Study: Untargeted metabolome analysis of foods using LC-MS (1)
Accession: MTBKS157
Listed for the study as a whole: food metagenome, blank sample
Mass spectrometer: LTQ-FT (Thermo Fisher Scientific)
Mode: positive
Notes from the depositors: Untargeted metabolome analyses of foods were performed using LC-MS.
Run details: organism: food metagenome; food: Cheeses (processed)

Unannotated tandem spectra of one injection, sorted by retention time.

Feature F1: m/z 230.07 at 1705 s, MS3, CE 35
[
> 69.916 = 45
> 116.031 = 75
> 132.931 = 268
> 195.086 = 25
> 212.411 = 208
> 213.061 = 999
]

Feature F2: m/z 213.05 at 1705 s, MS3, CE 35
[
> 69.836 = 621
> 115.800 = 94
> 141.086 = 117
> 167.010 = 390
> 185.214 = 999
]

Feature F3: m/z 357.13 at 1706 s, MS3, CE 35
[
> 131.966 = 306
> 226.043 = 346
> 244.166 = 35
> 294.213 = 128
> 311.074 = 170
> 312.069 = 39
> 321.280 = 55
> 321.957 = 195
> 339.152 = 644
> 340.128 = 999
]

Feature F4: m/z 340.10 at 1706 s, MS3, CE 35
[
> 294.225 = 685
> 311.275 = 38
> 322.012 = 999
> 334.711 = 47
]

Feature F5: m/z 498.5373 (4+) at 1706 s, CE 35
[
> 437.456 = 78
> 465.795 = 102
> 550.081 = 72
> 583.058 = 496
> 620.752 = 999
]

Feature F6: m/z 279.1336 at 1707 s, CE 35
[
> 115.912 = 466
> 136.042 = 242
> 146.947 = 41
> 234.107 = 25
> 262.083 = 999
]

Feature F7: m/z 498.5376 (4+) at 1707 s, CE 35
[
> 437.405 = 60
> 465.708 = 87
> 549.911 = 72
> 582.974 = 477
> 620.634 = 999
> 621.354 = 29
]

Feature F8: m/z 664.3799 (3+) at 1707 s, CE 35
[
> 549.905 = 35
> 577.051 = 26
> 583.028 = 357
> 614.893 = 69
> 620.757 = 999
> 647.215 = 133
> 649.725 = 22
> 653.136 = 151
> 824.475 = 58
> 861.370 = 34
> 869.750 = 22
> 873.863 = 233
> 874.757 = 83
> 930.398 = 124
> 931.328 = 26
> 1752.171 = 25
> 1914.952 = 25
> 1992.618 = 77
]

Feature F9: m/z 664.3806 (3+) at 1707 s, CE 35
[
> 549.853 = 39
> 582.955 = 365
> 587.633 = 39
> 611.299 = 40
> 614.873 = 69
> 620.676 = 999
> 621.482 = 37
> 647.203 = 174
> 653.077 = 178
> 824.292 = 75
> 861.264 = 26
> 864.805 = 30
> 869.969 = 29
> 873.867 = 307
> 930.417 = 184
> 1875.501 = 38
> 1929.875 = 27
> 1938.421 = 31
]

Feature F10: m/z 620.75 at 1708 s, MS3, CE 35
[
> 365.313 = 75
> 501.512 = 85
> 506.714 = 59
> 519.490 = 166
> 545.566 = 82
> 549.956 = 128
> 554.658 = 74
> 563.891 = 163
> 572.399 = 68
> 577.158 = 115
> 578.073 = 71
> 581.610 = 141
> 582.913 = 802
> 587.651 = 999
> 588.306 = 120
> 605.588 = 336
> 609.159 = 479
> 611.284 = 408
]

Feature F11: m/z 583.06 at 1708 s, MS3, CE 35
[
> 226.071 = 81
> 355.292 = 122
> 437.460 = 93
> 501.328 = 101
> 519.470 = 474
> 520.468 = 122
> 526.315 = 382
> 531.055 = 87
> 540.125 = 469
> 544.196 = 106
> 545.121 = 145
> 549.907 = 554
> 552.088 = 73
> 561.891 = 105
> 567.905 = 460
> 571.276 = 999
> 572.024 = 116
> 573.511 = 592
]

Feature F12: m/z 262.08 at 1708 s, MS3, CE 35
[
> 114.010 = 175
> 121.071 = 104
> 141.845 = 32
> 146.993 = 371
> 216.049 = 60
> 220.116 = 103
> 234.072 = 999
]

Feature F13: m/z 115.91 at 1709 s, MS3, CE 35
[
> 69.961 = 999
]

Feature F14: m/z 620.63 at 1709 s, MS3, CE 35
[
> 355.219 = 80
> 454.308 = 140
> 519.402 = 199
> 520.922 = 75
> 544.469 = 146
> 549.950 = 98
> 554.746 = 97
> 558.237 = 91
> 563.804 = 155
> 577.200 = 165
> 582.001 = 270
> 582.905 = 838
> 587.639 = 864
> 588.332 = 75
> 599.865 = 81
> 605.494 = 222
> 608.844 = 605
> 611.308 = 999
]

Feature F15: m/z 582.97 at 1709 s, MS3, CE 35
[
> 365.133 = 88
> 465.012 = 89
> 483.537 = 91
> 501.024 = 89
> 506.837 = 81
> 519.500 = 222
> 526.006 = 162
> 539.889 = 231
> 544.036 = 172
> 545.062 = 134
> 545.771 = 93
> 549.856 = 305
> 562.099 = 112
> 563.201 = 71
> 565.116 = 139
> 567.570 = 183
> 571.217 = 797
> 573.508 = 999
]

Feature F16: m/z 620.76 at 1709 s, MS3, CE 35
[
> 519.458 = 177
> 521.098 = 111
> 544.404 = 182
> 558.703 = 99
> 564.275 = 249
> 572.469 = 139
> 576.736 = 219
> 577.654 = 172
> 582.966 = 676
> 583.653 = 96
> 587.575 = 999
> 588.280 = 110
> 603.309 = 98
> 605.293 = 144
> 608.881 = 692
> 609.512 = 310
> 611.436 = 437
> 612.087 = 222
]

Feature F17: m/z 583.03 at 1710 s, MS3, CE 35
[
> 382.496 = 164
> 426.431 = 228
> 484.038 = 431
> 507.149 = 198
> 519.442 = 155
> 526.467 = 408
> 534.723 = 244
> 544.268 = 299
> 547.402 = 158
> 550.125 = 700
> 561.647 = 150
> 562.423 = 172
> 563.566 = 278
> 565.173 = 267
> 568.016 = 815
> 571.562 = 999
> 573.685 = 620
> 574.311 = 287
]

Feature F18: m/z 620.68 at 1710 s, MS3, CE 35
[
> 351.545 = 74
> 354.975 = 71
> 454.477 = 88
> 501.752 = 84
> 507.166 = 75
> 519.457 = 157
> 557.867 = 186
> 563.826 = 237
> 564.524 = 98
> 573.579 = 105
> 576.815 = 233
> 578.086 = 125
> 582.900 = 979
> 587.697 = 693
> 605.359 = 257
> 606.071 = 74
> 608.930 = 999
> 611.329 = 751
]

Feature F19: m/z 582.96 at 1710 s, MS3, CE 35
[
> 251.207 = 101
> 365.456 = 127
> 454.220 = 370
> 483.372 = 112
> 501.876 = 101
> 519.430 = 243
> 526.427 = 540
> 531.087 = 172
> 533.560 = 136
> 545.052 = 150
> 549.947 = 229
> 554.893 = 182
> 561.928 = 143
> 563.306 = 196
> 565.695 = 235
> 567.694 = 289
> 571.375 = 710
> 573.623 = 999
]

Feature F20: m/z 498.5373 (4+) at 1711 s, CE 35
[
> 437.511 = 47
> 465.757 = 84
> 549.985 = 68
> 583.063 = 475
> 620.733 = 999
> 1965.736 = 22
]

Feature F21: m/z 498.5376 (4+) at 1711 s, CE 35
[
> 437.409 = 93
> 465.721 = 93
> 549.991 = 68
> 582.977 = 451
> 620.693 = 999
> 1761.363 = 21
]

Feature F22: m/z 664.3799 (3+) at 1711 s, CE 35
[
> 549.923 = 24
> 562.173 = 25
> 583.065 = 327
> 611.414 = 48
> 614.911 = 99
> 620.773 = 999
> 621.717 = 29
> 647.238 = 167
> 653.169 = 118
> 824.199 = 57
> 825.009 = 22
> 861.213 = 25
> 864.821 = 22
> 873.616 = 160
> 874.353 = 199
> 875.458 = 23
> 930.506 = 152
> 931.301 = 33
]

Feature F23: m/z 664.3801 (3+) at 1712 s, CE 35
[
> 550.053 = 31
> 583.001 = 331
> 611.417 = 50
> 614.711 = 90
> 620.690 = 999
> 647.243 = 181
> 653.063 = 139
> 759.862 = 43
> 824.293 = 88
> 864.945 = 30
> 873.827 = 333
> 875.236 = 32
> 930.411 = 202
> 1930.585 = 28
> 1935.446 = 155
> 1948.675 = 25
> 1953.947 = 35
> 1967.959 = 33
]

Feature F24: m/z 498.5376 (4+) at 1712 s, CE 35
[
> 437.515 = 77
> 465.814 = 111
> 549.971 = 65
> 583.143 = 536
> 620.801 = 999
> 1961.827 = 63
> 1967.202 = 29
> 1985.173 = 26
> 1989.412 = 67
]

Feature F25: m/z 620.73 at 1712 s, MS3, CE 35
[
> 226.113 = 94
> 519.518 = 169
> 521.011 = 138
> 544.653 = 219
> 550.477 = 109
> 554.723 = 88
> 563.849 = 362
> 576.614 = 114
> 577.479 = 233
> 578.329 = 97
> 582.151 = 332
> 583.022 = 732
> 587.834 = 999
> 605.209 = 96
> 605.873 = 230
> 609.013 = 642
> 609.650 = 147
> 611.437 = 794
]

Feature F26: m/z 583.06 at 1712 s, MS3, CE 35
[
> 226.166 = 66
> 351.528 = 96
> 501.650 = 165
> 502.970 = 113
> 519.691 = 199
> 520.542 = 120
> 526.316 = 86
> 529.123 = 77
> 529.905 = 66
> 540.109 = 125
> 544.271 = 110
> 545.226 = 195
> 550.161 = 999
> 568.002 = 177
> 571.108 = 269
> 571.872 = 232
> 573.488 = 270
> 574.162 = 126
]

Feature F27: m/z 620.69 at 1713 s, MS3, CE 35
[
> 454.328 = 152
> 519.505 = 165
> 539.259 = 116
> 544.565 = 157
> 549.732 = 125
> 554.621 = 138
> 558.036 = 87
> 563.912 = 200
> 577.267 = 263
> 578.096 = 125
> 582.169 = 248
> 582.973 = 880
> 587.622 = 999
> 588.769 = 79
> 600.431 = 98
> 605.561 = 367
> 609.006 = 663
> 611.333 = 754
]

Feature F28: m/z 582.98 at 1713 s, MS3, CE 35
[
> 355.232 = 177
> 365.248 = 96
> 489.100 = 107
> 501.633 = 123
> 506.770 = 163
> 519.495 = 390
> 520.525 = 113
> 526.120 = 497
> 539.822 = 422
> 544.981 = 471
> 546.148 = 112
> 547.656 = 92
> 549.949 = 583
> 562.056 = 113
> 567.582 = 340
> 568.670 = 102
> 571.225 = 999
> 573.690 = 959
]

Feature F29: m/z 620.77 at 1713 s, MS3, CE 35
[
> 355.360 = 138
> 502.603 = 70
> 519.452 = 123
> 538.487 = 113
> 544.350 = 148
> 549.970 = 95
> 564.068 = 305
> 566.433 = 106
> 576.779 = 233
> 577.449 = 96
> 582.552 = 277
> 583.244 = 502
> 587.829 = 999
> 603.664 = 86
> 605.661 = 95
> 606.356 = 97
> 609.126 = 999
> 611.268 = 513
]

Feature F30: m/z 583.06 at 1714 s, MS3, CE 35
[
> 365.567 = 242
> 454.203 = 225
> 477.824 = 110
> 501.187 = 140
> 507.185 = 637
> 519.482 = 221
> 520.468 = 127
> 521.509 = 94
> 539.197 = 381
> 540.636 = 247
> 545.055 = 521
> 549.955 = 314
> 561.776 = 146
> 567.582 = 402
> 568.236 = 282
> 571.491 = 999
> 573.478 = 558
> 574.104 = 476
]

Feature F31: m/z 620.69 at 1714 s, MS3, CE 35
[
> 454.376 = 124
> 519.368 = 248
> 520.974 = 214
> 541.167 = 102
> 544.867 = 242
> 558.390 = 158
> 563.929 = 185
> 567.557 = 118
> 573.762 = 186
> 577.107 = 374
> 582.328 = 343
> 583.089 = 892
> 587.660 = 999
> 599.924 = 157
> 600.831 = 151
> 605.448 = 325
> 608.949 = 827
> 611.450 = 916
]

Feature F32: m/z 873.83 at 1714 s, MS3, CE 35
[
> 364.426 = 315
> 519.423 = 152
> 618.713 = 171
> 696.601 = 160
> 712.440 = 107
> 747.800 = 126
> 761.194 = 124
> 768.790 = 189
> 774.658 = 356
> 789.137 = 140
> 796.081 = 199
> 847.584 = 113
> 851.116 = 127
> 856.120 = 999
> 856.859 = 561
> 859.697 = 728
> 864.706 = 952
> 865.541 = 241
]

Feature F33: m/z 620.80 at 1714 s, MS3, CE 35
[
> 226.249 = 86
> 513.143 = 81
> 519.507 = 218
> 521.145 = 88
> 538.932 = 155
> 544.661 = 231
> 558.128 = 81
> 563.885 = 320
> 577.450 = 366
> 578.338 = 176
> 582.606 = 695
> 583.372 = 245
> 587.733 = 999
> 600.366 = 121
> 605.885 = 440
> 609.003 = 616
> 609.774 = 388
> 611.382 = 374
]

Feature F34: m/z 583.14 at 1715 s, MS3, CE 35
[
> 351.371 = 64
> 365.452 = 273
> 454.318 = 85
> 483.938 = 72
> 510.092 = 55
> 519.444 = 99
> 520.625 = 116
> 525.728 = 101
> 526.718 = 189
> 538.651 = 61
> 540.060 = 110
> 544.593 = 111
> 549.999 = 389
> 557.747 = 59
> 563.427 = 196
> 568.002 = 494
> 571.362 = 999
> 573.738 = 712
]

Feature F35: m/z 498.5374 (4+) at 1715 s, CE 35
[
> 437.393 = 40
> 465.738 = 92
> 549.978 = 51
> 583.037 = 407
> 620.764 = 999
> 1920.868 = 48
]

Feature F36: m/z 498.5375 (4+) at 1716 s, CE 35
[
> 437.423 = 50
> 465.744 = 63
> 549.926 = 64
> 582.987 = 466
> 620.700 = 999
]

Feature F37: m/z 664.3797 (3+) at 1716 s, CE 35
[
> 550.098 = 41
> 583.095 = 370
> 605.849 = 23
> 611.487 = 26
> 614.869 = 73
> 620.766 = 999
> 647.249 = 149
> 653.115 = 144
> 699.423 = 26
> 824.313 = 52
> 861.004 = 31
> 873.871 = 246
> 874.721 = 56
> 930.425 = 136
> 931.193 = 44
> 1936.327 = 129
> 1945.873 = 57
> 1970.853 = 32
]

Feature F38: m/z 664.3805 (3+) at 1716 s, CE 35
[
> 429.609 = 27
> 549.946 = 47
> 573.686 = 28
> 583.001 = 349
> 602.219 = 26
> 611.446 = 50
> 615.069 = 53
> 620.660 = 999
> 647.210 = 170
> 653.051 = 157
> 699.443 = 27
> 737.132 = 28
> 759.748 = 24
> 824.309 = 60
> 861.158 = 38
> 873.835 = 348
> 875.384 = 25
> 930.370 = 181
]

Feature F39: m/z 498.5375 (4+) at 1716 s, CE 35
[
> 437.607 = 72
> 465.838 = 98
> 550.231 = 67
> 583.126 = 456
> 620.831 = 999
> 1971.788 = 23
> 1993.873 = 22
]

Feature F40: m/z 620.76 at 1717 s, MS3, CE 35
[
> 365.501 = 108
> 454.348 = 89
> 519.445 = 139
> 544.626 = 91
> 549.806 = 172
> 557.892 = 108
> 563.908 = 233
> 577.258 = 111
> 578.228 = 90
> 581.610 = 137
> 582.928 = 739
> 583.604 = 155
> 587.758 = 999
> 588.606 = 78
> 605.585 = 210
> 609.044 = 691
> 611.329 = 586
> 612.114 = 84
]

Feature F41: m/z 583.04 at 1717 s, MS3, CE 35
[
> 351.414 = 183
> 355.270 = 136
> 365.345 = 510
> 497.887 = 199
> 519.524 = 148
> 526.449 = 154
> 531.227 = 137
> 539.584 = 323
> 540.390 = 194
> 541.203 = 185
> 545.734 = 518
> 549.982 = 561
> 550.639 = 191
> 565.183 = 170
> 567.636 = 538
> 570.900 = 381
> 571.675 = 633
> 573.774 = 999
]

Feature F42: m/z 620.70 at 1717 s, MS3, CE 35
[
> 454.363 = 130
> 519.546 = 153
> 534.698 = 71
> 544.435 = 100
> 550.145 = 87
> 563.823 = 142
> 568.012 = 77
> 577.299 = 158
> 578.435 = 113
> 581.860 = 161
> 582.943 = 797
> 587.624 = 999
> 591.730 = 85
> 600.026 = 73
> 603.083 = 151
> 605.470 = 187
> 608.943 = 565
> 611.314 = 516
]

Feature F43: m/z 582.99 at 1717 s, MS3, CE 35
[
> 355.334 = 78
> 365.361 = 106
> 483.567 = 78
> 489.343 = 87
> 497.966 = 87
> 501.371 = 113
> 506.989 = 277
> 519.373 = 221
> 526.243 = 403
> 539.622 = 279
> 540.462 = 245
> 544.752 = 348
> 547.646 = 84
> 550.097 = 332
> 565.240 = 122
> 567.882 = 156
> 571.218 = 999
> 573.585 = 631
]

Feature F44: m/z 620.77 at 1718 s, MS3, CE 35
[
> 356.472 = 85
> 454.401 = 132
> 519.389 = 157
> 539.636 = 91
> 544.809 = 126
> 550.360 = 112
> 564.049 = 235
> 568.583 = 89
> 577.744 = 255
> 582.083 = 180
> 583.089 = 999
> 583.885 = 98
> 587.640 = 940
> 588.349 = 142
> 605.785 = 249
> 608.663 = 164
> 609.290 = 189
> 611.336 = 537
]

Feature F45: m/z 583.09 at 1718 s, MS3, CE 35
[
> 251.381 = 136
> 355.279 = 99
> 483.444 = 97
> 489.381 = 118
> 519.479 = 150
> 524.776 = 88
> 526.145 = 79
> 526.785 = 70
> 534.581 = 114
> 536.140 = 88
> 538.477 = 163
> 539.701 = 192
> 544.952 = 188
> 550.100 = 335
> 561.952 = 106
> 562.882 = 132
> 571.144 = 999
> 573.645 = 587
]

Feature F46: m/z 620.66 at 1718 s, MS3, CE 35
[
> 355.110 = 97
> 365.526 = 107
> 454.234 = 122
> 512.464 = 81
> 519.556 = 144
> 521.152 = 168
> 544.516 = 113
> 554.478 = 108
> 563.776 = 298
> 577.203 = 264
> 578.150 = 153
> 582.078 = 322
> 583.053 = 645
> 587.629 = 953
> 605.206 = 158
> 606.033 = 161
> 608.954 = 938
> 611.280 = 999
]

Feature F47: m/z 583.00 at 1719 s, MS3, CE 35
[
> 392.407 = 60
> 483.720 = 303
> 498.484 = 56
> 502.797 = 85
> 506.970 = 219
> 509.664 = 99
> 519.432 = 186
> 525.280 = 66
> 526.218 = 250
> 534.035 = 167
> 544.817 = 139
> 546.184 = 106
> 549.959 = 619
> 562.386 = 118
> 567.718 = 419
> 571.111 = 299
> 571.773 = 63
> 573.580 = 999
]

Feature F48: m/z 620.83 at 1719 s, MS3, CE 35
[
> 365.500 = 109
> 519.425 = 139
> 543.514 = 84
> 557.150 = 71
> 563.930 = 293
> 576.330 = 67
> 577.263 = 76
> 578.089 = 151
> 581.563 = 61
> 583.059 = 582
> 587.765 = 899
> 588.580 = 99
> 600.392 = 116
> 605.216 = 111
> 608.908 = 416
> 609.714 = 202
> 610.759 = 60
> 611.494 = 999
]

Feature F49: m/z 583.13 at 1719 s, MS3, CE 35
[
> 365.358 = 113
> 501.175 = 112
> 507.012 = 138
> 507.823 = 98
> 519.518 = 195
> 520.395 = 107
> 526.297 = 379
> 539.898 = 450
> 544.050 = 174
> 545.031 = 314
> 549.994 = 619
> 550.864 = 160
> 555.995 = 103
> 562.127 = 93
> 565.482 = 119
> 567.912 = 276
> 571.320 = 999
> 573.660 = 966
]

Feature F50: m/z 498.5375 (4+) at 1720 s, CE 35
[
> 437.544 = 65
> 465.729 = 79
> 550.035 = 58
> 583.139 = 473
> 620.802 = 999
> 1991.931 = 26
]

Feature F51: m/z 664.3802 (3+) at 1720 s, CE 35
[
> 550.142 = 46
> 583.091 = 426
> 611.327 = 46
> 614.805 = 121
> 620.648 = 999
> 621.280 = 421
> 626.032 = 42
> 647.286 = 212
> 653.052 = 151
> 653.813 = 62
> 759.829 = 37
> 824.443 = 66
> 873.982 = 325
> 874.819 = 105
> 930.435 = 169
> 931.401 = 77
> 1932.688 = 38
> 1993.278 = 43
]

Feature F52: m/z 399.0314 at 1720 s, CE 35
[
> 132.993 = 70
> 228.985 = 57
> 246.053 = 30
> 342.020 = 53
> 345.150 = 67
> 348.510 = 107
> 352.746 = 55
> 369.205 = 85
> 373.371 = 311
> 374.215 = 54
> 380.426 = 999
]

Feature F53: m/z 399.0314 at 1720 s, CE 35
[
> 132.930 = 47
> 229.202 = 46
> 246.138 = 42
> 324.126 = 37
> 345.181 = 50
> 348.430 = 69
> 373.473 = 337
> 380.458 = 999
> 381.648 = 32
> 382.365 = 32
]

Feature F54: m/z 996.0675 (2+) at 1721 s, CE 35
[
> 682.300 = 53
> 824.315 = 64
> 857.661 = 74
> 873.839 = 107
> 921.381 = 52
> 930.440 = 307
> 970.213 = 71
> 978.607 = 564
> 979.260 = 999
> 987.804 = 208
> 1292.810 = 142
> 1293.825 = 69
> 1721.063 = 112
> 1721.961 = 112
> 1738.004 = 70
> 1738.974 = 50
> 1925.924 = 57
> 1974.030 = 62
]

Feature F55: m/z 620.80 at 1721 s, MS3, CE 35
[
> 355.448 = 103
> 365.525 = 125
> 454.213 = 90
> 519.578 = 186
> 544.502 = 108
> 550.015 = 144
> 564.144 = 357
> 573.917 = 89
> 577.240 = 207
> 577.975 = 102
> 581.948 = 377
> 583.047 = 594
> 587.819 = 999
> 605.713 = 311
> 608.789 = 87
> 609.435 = 328
> 611.318 = 585
> 612.034 = 338
]

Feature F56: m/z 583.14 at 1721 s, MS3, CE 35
[
> 308.848 = 106
> 365.486 = 152
> 464.627 = 93
> 502.425 = 185
> 507.260 = 189
> 519.501 = 493
> 520.454 = 230
> 526.475 = 513
> 539.882 = 99
> 540.530 = 126
> 544.400 = 177
> 545.462 = 176
> 550.174 = 516
> 565.327 = 145
> 568.042 = 510
> 571.368 = 916
> 573.678 = 999
> 576.907 = 147
]

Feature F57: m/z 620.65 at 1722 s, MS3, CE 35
[
> 226.185 = 162
> 365.463 = 122
> 539.615 = 108
> 549.850 = 239
> 558.083 = 249
> 563.372 = 153
> 564.342 = 324
> 570.362 = 104
> 573.630 = 141
> 578.831 = 131
> 582.972 = 844
> 583.746 = 208
> 587.628 = 657
> 603.401 = 179
> 605.472 = 270
> 606.378 = 116
> 608.894 = 554
> 611.240 = 999
]

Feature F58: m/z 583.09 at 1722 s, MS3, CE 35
[
> 488.978 = 231
> 501.890 = 252
> 506.950 = 450
> 519.409 = 241
> 526.281 = 720
> 540.087 = 822
> 544.465 = 633
> 545.880 = 181
> 546.526 = 348
> 549.886 = 999
> 550.695 = 404
> 557.111 = 295
> 562.617 = 493
> 565.625 = 289
> 567.988 = 224
> 570.987 = 822
> 571.778 = 769
> 573.604 = 829
]

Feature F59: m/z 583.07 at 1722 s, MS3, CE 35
[
> 308.810 = 88
> 345.568 = 89
> 465.529 = 117
> 492.789 = 219
> 501.878 = 126
> 506.893 = 220
> 519.500 = 195
> 520.731 = 96
> 526.057 = 179
> 535.982 = 110
> 540.119 = 142
> 544.638 = 91
> 549.898 = 511
> 562.937 = 123
> 564.083 = 113
> 567.886 = 296
> 571.339 = 589
> 573.746 = 999
]

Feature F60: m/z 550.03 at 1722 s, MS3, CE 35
[
> 355.515 = 103
> 437.735 = 104
> 444.454 = 110
> 478.471 = 89
> 487.858 = 189
> 493.194 = 221
> 497.868 = 141
> 500.749 = 240
> 507.063 = 341
> 518.158 = 92
> 519.524 = 175
> 530.631 = 211
> 532.997 = 263
> 535.079 = 269
> 538.153 = 999
> 538.993 = 172
> 540.475 = 595
> 544.640 = 310
]
